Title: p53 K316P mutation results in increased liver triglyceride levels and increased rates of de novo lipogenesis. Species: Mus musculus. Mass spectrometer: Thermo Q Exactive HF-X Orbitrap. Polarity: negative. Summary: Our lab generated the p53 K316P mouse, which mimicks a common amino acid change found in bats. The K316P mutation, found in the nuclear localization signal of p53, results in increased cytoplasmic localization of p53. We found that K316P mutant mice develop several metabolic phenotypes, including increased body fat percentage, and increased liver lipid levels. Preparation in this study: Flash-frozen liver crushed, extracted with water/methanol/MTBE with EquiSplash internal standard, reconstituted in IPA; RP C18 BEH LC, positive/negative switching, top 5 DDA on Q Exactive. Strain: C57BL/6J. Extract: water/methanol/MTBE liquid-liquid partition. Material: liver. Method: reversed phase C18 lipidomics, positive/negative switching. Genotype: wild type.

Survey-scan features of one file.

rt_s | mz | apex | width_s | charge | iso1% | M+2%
781 | 1419.9351 | 3.6e6 | 8 | 1 | 86 | -
782 | 1535.9219 | 1.2e6 | 12 | 1 | 89 | -
784 | 1445.9508 | 1.9e7 | 10 | 1 | 92 | -
784 | 1467.9319 | 4.6e6 | 10 | 1 | 90 | -
786 | 1495.9663 | 1.7e7 | 7 | 1 | 94 | 47
786 | 1517.9484 | 3.9e6 | 7 | 1 | 92 | 48
786 | 696.6514 | 2.4e6 | 7 | 1 | 45 | 11
786 | 650.6461 | 1.4e6 | 7 | 1 | 42 | -
789 | 1433.9522 | 1.2e6 | 7 | 1 | 74 | 51
791 | 708.6522 | 1.6e6 | 11 | 1 | 49 | -
792 | 1493.9472 | 4.4e6 | 5 | 1 | 96 | -
792 | 1474.9760 | 3.5e6 | 5 | - | - | -
792 | 1417.9163 | 1.4e6 | 5 | 1 | 66 | -
793 | 1471.9603 | 2.0e7 | 13 | 1 | 89 | -
793 | 1443.9324 | 9.4e6 | 5 | 1 | 90 | -
793 | 1395.9338 | 8.4e6 | 7 | 1 | 85 | 42
793 | 1511.9216 | 1.8e6 | 4 | - | - | -
795 | 1421.9504 | 7.3e7 | 7 | 1 | 89 | 41
795 | 218.7212 | 1.3e6 | 8 | - | - | -
796 | 710.4716 | 1.2e6 | 5 | - | - | -
797 | 1447.9670 | 5.1e8 | 7 | 1 | 88 | 42
797 | 723.4796 | 7.0e6 | 7 | 2 | 81 | -
799 | 1469.9472 | 2.8e7 | 15 | 1 | 91 | -
799 | 1485.9183 | 2.3e6 | 15 | 1 | 107 | -
799 | 1546.8857 | 1.3e6 | 11 | 1 | 123 | 69
801 | 1473.9811 | 5.8e7 | 7 | 1 | 94 | 47
803 | 1495.9635 | 8.1e6 | 11 | 1 | 96 | -
805 | 1537.9345 | 3.1e6 | 18 | 1 | 92 | -
805 | 1435.9661 | 2.9e6 | 8 | 1 | 93 | 46
807 | 1499.9896 | 3.8e6 | 23 | 1 | 84 | -
807 | 1521.9756 | 1.2e6 | 8 | 1 | 82 | 86
811 | 1445.9481 | 7.3e6 | 8 | 1 | 83 | -
812 | 1423.9660 | 3.6e7 | 9 | 1 | 85 | 39
812 | 1397.9491 | 6.4e6 | 8 | 1 | 86 | 38
812 | 1539.9512 | 3.2e6 | 14 | - | - | -
814 | 1449.9823 | 2.2e8 | 8 | 1 | 89 | 42
814 | 1471.9632 | 2.5e7 | 12 | 1 | 91 | -
814 | 724.4875 | 3.4e6 | 20 | 2 | 83 | -
814 | 1487.9357 | 2.1e6 | 12 | 1 | 93 | 70
816 | 1475.9967 | 4.1e7 | 8 | 1 | 93 | 44
816 | 1540.9561 | 2.9e6 | 12 | 1 | 61 | 22
818 | 1497.9787 | 7.1e6 | 11 | 1 | 93 | -
819 | 1502.0108 | 2.5e6 | 8 | 1 | 79 | 36
819 | 1565.9650 | 1.4e6 | 9 | 1 | 88 | 42
822 | 1437.9828 | 1.2e6 | 8 | 1 | 88 | 41
830 | 1451.9974 | 4.5e7 | 8 | 1 | 88 | 42
830 | 725.4954 | 8.7e6 | 7 | 2 | 71 | -
830 | 738.5037 | 2.7e6 | 7 | 2 | 71 | -
830 | 712.4879 | 1.7e6 | 8 | 2 | 98 | -
831 | 1425.9823 | 1.4e7 | 9 | 1 | 88 | 40
831 | 1473.9790 | 1.1e7 | 11 | 1 | 86 | -
832 | 1478.0123 | 1.5e7 | 8 | 1 | 82 | 42
832 | 1499.9936 | 4.2e6 | 8 | 1 | 90 | -
832 | 1399.9658 | 4.1e6 | 11 | 1 | 78 | 38
832 | 1541.9673 | 1.7e6 | 8 | 1 | 86 | 39
832 | 1504.0260 | 1.3e6 | 9 | 1 | 98 | 43
847 | 713.4953 | 1.4e6 | 8 | 2 | 104 | -
849 | 1427.9976 | 4.4e6 | 10 | 1 | 75 | 38
849 | 1481.0320 | 1.2e6 | 10 | 1 | 48 | 17
850 | 1401.9816 | 3.3e6 | 10 | 1 | 85 | 43
850 | 1423.9641 | 1.2e6 | 11 | 1 | 78 | -
855 | 1095.9064 | 1.4e6 | 8 | 1 | 82 | 27
858 | 1069.8912 | 1.8e6 | 5 | 1 | 64 | 25
873 | 1123.9390 | 2.4e6 | 5 | 1 | 63 | 26
874 | 930.8527 | 1.3e6 | 8 | 1 | 68 | 26
876 | 1097.9240 | 3.7e6 | 5 | 1 | 70 | 28
876 | 1037.9023 | 1.4e6 | 5 | 1 | 63 | 28
877 | 904.8367 | 1.4e6 | 5 | 1 | 65 | 23
890 | 766.5413 | 1.7e6 | 5 | 1 | 47 | 19
893 | 1125.9556 | 1.3e6 | 7 | 1 | 73 | 30
895 | 932.8679 | 1.9e6 | 7 | 1 | 66 | 23
898 | 265.1483 | 3.2e6 | 193 | 1 | 16 | -
898 | 325.1847 | 1.4e6 | 190 | - | - | -
908 | 1486.1671 | 1.5e6 | 8 | 1 | 107 | 53
928 | 1554.2292 | 1.9e6 | 10 | 1 | 106 | 67
999 | 1785.6050 | 1.5e6 | 33 | 1 | 71 | -
999 | 293.1797 | 1.5e6 | 174 | - | - | -
1003 | 1799.1132 | 1.3e6 | 7 | 1 | 80 | -
1033 | 541.0861 | 1.3e6 | 426 | 1 | 23 | -
1101 | 802.5624 | 1.3e6 | 7 | - | - | -
